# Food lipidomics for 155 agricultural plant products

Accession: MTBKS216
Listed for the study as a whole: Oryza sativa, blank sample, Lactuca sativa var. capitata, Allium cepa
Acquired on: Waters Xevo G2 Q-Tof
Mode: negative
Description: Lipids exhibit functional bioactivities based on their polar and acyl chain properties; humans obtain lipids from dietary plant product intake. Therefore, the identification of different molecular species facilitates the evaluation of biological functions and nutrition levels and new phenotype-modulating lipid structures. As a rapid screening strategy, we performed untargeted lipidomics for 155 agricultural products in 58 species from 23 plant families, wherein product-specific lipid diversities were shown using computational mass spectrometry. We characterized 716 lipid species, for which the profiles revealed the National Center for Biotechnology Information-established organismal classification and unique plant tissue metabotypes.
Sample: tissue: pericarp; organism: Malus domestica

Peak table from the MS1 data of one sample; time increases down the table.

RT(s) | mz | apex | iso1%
178 | 498.375 | 3.6e2 | -
178 | 279.230 | 2.5e2 | -
178 | 1283.809 | 2.3e2 | -
178 | 322.706 | 2.5e2 | -
178 | 101.934 | 1.7e2 | -
178 | 136.052 | 1.6e2 | -
178 | 99.928 | 1.2e2 | -
178 | 144.886 | 2.7e2 | -
178 | 159.976 | 2.4e2 | -
179 | 197.807 | 4.3e2 | -
179 | 144.923 | 2.0e2 | -
179 | 162.842 | 1.8e2 | -
179 | 160.844 | 1.6e2 | -
179 | 322.717 | 3.5e2 | -
179 | 381.174 | 5.8e2 | -
179 | 691.436 | 1.9e2 | -
180 | 1235.757 | 3.8e2 | -
180 | 144.882 | 3.0e2 | -
180 | 320.716 | 2.1e2 | -
180 | 215.938 | 1.8e2 | -
180 | 382.181 | 3.3e2 | -
180 | 159.977 | 2.5e2 | -
180 | 177.906 | 1.4e2 | -
180 | 1072.632 | 9.9e1 | -
180 | 227.937 | 2.3e2 | -
180 | 1281.770 | 2.1e2 | -
180 | 106.041 | 1.2e2 | -
181 | 693.442 | 1.8e2 | -
181 | 111.007 | 1.1e2 | -
181 | 160.841 | 1.9e2 | -
181 | 1237.787 | 1.8e2 | -
182 | 144.059 | 2.3e2 | -
182 | 99.924 | 1.1e2 | -
182 | 226.906 | 1.0e2 | -
182 | 299.207 | 3.2e2 | -
182 | 324.712 | 1.8e2 | -
182 | 195.810 | 3.8e2 | -
182 | 221.844 | 3.0e2 | -
182 | 289.020 | 1.1e2 | -
183 | 837.572 | 3.1e2 | -
183 | 137.008 | 2.5e2 | -
183 | 197.810 | 5.6e2 | -
183 | 102.929 | 1.6e2 | -
183 | 134.019 | 1.4e2 | -
183 | 725.491 | 1.5e2 | -
183 | 107.022 | 4.1e2 | -
183 | 199.803 | 2.6e2 | -
183 | 134.038 | 1.2e2 | -
184 | 99.927 | 2.3e2 | -
184 | 124.051 | 1.4e2 | -
184 | 299.196 | 1.4e2 | -
184 | 116.929 | 2.0e2 | -
185 | 182.835 | 5.9e2 | -
185 | 219.844 | 2.8e2 | -
185 | 322.712 | 3.7e2 | -
185 | 711.514 | 1.8e2 | -
185 | 669.451 | 1.5e2 | -
185 | 709.486 | 1.8e2 | -
186 | 331.945 | 2.6e2 | -
186 | 201.802 | 1.1e2 | -
186 | 1282.778 | 1.1e2 | -
186 | 1299.779 | 1.1e2 | -
187 | 136.051 | 1.7e2 | -
188 | 691.442 | 3.4e2 | -
188 | 221.846 | 1.9e2 | -
188 | 106.040 | 1.2e2 | -
188 | 770.499 | 2.0e2 | -
189 | 160.839 | 3.0e2 | -
189 | 701.484 | 1.3e2 | -
189 | 711.498 | 9.8e1 | -
189 | 142.883 | 3.4e2 | -
189 | 219.845 | 2.2e2 | -
189 | 177.912 | 1.8e2 | -
189 | 369.297 | 1.8e2 | -
189 | 405.332 | 3.0e2 | -
189 | 1236.745 | 1.8e2 | -
189 | 289.018 | 1.6e2 | -
189 | 191.020 | 1.4e2 | -
190 | 318.719 | 3.5e2 | -
190 | 144.925 | 2.4e2 | -
190 | 144.885 | 2.1e2 | -
190 | 527.387 | 2.3e2 | -
191 | 569.412 | 1.0e2 | -
191 | 199.800 | 1.7e2 | -
191 | 109.039 | 6.1e2 | -
191 | 609.395 | 3.0e2 | 61
191 | 835.550 | 1.9e2 | -
191 | 693.468 | 1.7e2 | -
191 | 1282.801 | 4.5e2 | -
191 | 144.881 | 1.6e2 | -
192 | 1235.765 | 2.7e2 | -
192 | 695.464 | 2.3e2 | -
192 | 195.812 | 5.8e2 | -
192 | 709.488 | 1.1e2 | -
192 | 1282.780 | 6.0e2 | -
192 | 134.040 | 4.4e2 | -
193 | 191.018 | 2.2e2 | -
193 | 135.019 | 2.1e2 | -
193 | 197.809 | 5.3e2 | -
193 | 115.005 | 5.2e2 | -
193 | 199.802 | 2.5e2 | -
193 | 159.976 | 3.8e2 | -
193 | 134.017 | 2.2e2 | -
193 | 692.457 | 1.0e2 | -
194 | 219.846 | 3.3e2 | -
194 | 99.926 | 1.2e2 | -
194 | 853.496 | 1.2e2 | -
194 | 183.943 | 1.2e2 | -
195 | 115.003 | 6.0e2 | -
195 | 121.039 | 2.0e2 | -
195 | 836.552 | 1.9e2 | -
195 | 834.562 | 1.9e2 | -
195 | 299.203 | 1.7e2 | -
195 | 147.032 | 4.5e2 | -
195 | 142.884 | 3.0e2 | -
195 | 107.027 | 2.8e2 | -
195 | 177.911 | 2.1e2 | -
195 | 130.043 | 2.3e2 | -
195 | 593.409 | 5.7e2 | 31
195 | 169.876 | 1.2e2 | -
196 | 299.197 | 2.3e2 | -
196 | 134.037 | 1.6e2 | -
196 | 324.712 | 3.9e2 | -
196 | 407.318 | 2.3e2 | -
196 | 115.922 | 1.4e2 | -
196 | 147.024 | 3.3e2 | -
196 | 127.051 | 1.0e2 | -
197 | 147.029 | 6.1e2 | -
197 | 320.718 | 2.5e2 | -
197 | 146.969 | 2.4e2 | -
197 | 182.839 | 1.3e2 | -
197 | 802.523 | 2.0e2 | -
197 | 187.943 | 9.9e1 | -
197 | 785.528 | 1.3e2 | -
198 | 224.905 | 1.6e2 | -
198 | 711.499 | 2.7e2 | -
198 | 121.041 | 1.7e2 | -
198 | 137.009 | 1.4e2 | -
198 | 148.051 | 1.4e2 | -
198 | 116.927 | 1.6e2 | -
198 | 137.035 | 1.3e2 | -
198 | 219.838 | 3.3e2 | -
199 | 577.414 | 2.9e2 | -
199 | 221.844 | 2.6e2 | -
199 | 691.436 | 2.0e2 | -
199 | 144.924 | 2.0e2 | -
199 | 736.497 | 4.9e2 | -
199 | 199.805 | 3.8e2 | -
200 | 737.503 | 4.2e2 | -
200 | 1236.768 | 2.4e2 | -
200 | 109.041 | 5.6e2 | -
200 | 322.716 | 2.1e2 | -
200 | 136.057 | 2.7e2 | -
200 | 691.445 | 1.9e2 | -
200 | 197.810 | 5.6e2 | -
200 | 384.196 | 2.8e2 | -
201 | 255.233 | 4.8e2 | -
201 | 118.924 | 1.8e2 | -
201 | 738.520 | 3.0e2 | -
201 | 691.427 | 2.3e2 | -
201 | 589.432 | 1.9e2 | -
201 | 773.508 | 1.6e2 | -
201 | 257.818 | 1.1e2 | -
201 | 109.043 | 5.7e2 | -
201 | 197.807 | 5.6e2 | -
201 | 142.880 | 3.3e2 | -
201 | 106.039 | 1.6e2 | -
201 | 101.932 | 2.7e2 | -
201 | 160.841 | 1.3e2 | -
202 | 403.321 | 1.7e2 | -
202 | 800.520 | 3.0e2 | -
202 | 783.532 | 2.4e2 | -
202 | 148.050 | 1.5e2 | -
202 | 693.454 | 3.6e2 | -
202 | 597.447 | 1.5e2 | -
203 | 737.521 | 3.3e2 | -
204 | 107.025 | 1.8e2 | -
204 | 136.052 | 1.4e2 | -
205 | 767.525 | 1.5e2 | -
205 | 112.983 | 1.1e2 | -
206 | 130.043 | 2.6e2 | -
207 | 692.438 | 2.6e2 | -
207 | 1220.783 | 2.0e2 | -
207 | 109.039 | 5.4e2 | -
207 | 199.808 | 2.9e2 | -
207 | 449.369 | 2.4e2 | -
207 | 144.925 | 2.0e2 | -
207 | 1221.765 | 1.4e2 | -
208 | 101.934 | 2.1e2 | -
208 | 119.023 | 1.4e2 | -
208 | 147.032 | 5.8e2 | -
208 | 331.953 | 1.6e2 | -
208 | 255.234 | 4.1e2 | -
208 | 227.939 | 2.0e2 | -
208 | 320.725 | 2.3e2 | -
208 | 865.520 | 1.8e2 | -
208 | 116.924 | 1.4e2 | -
209 | 695.513 | 3.5e2 | -
209 | 159.975 | 3.3e2 | -
209 | 144.883 | 3.1e2 | -
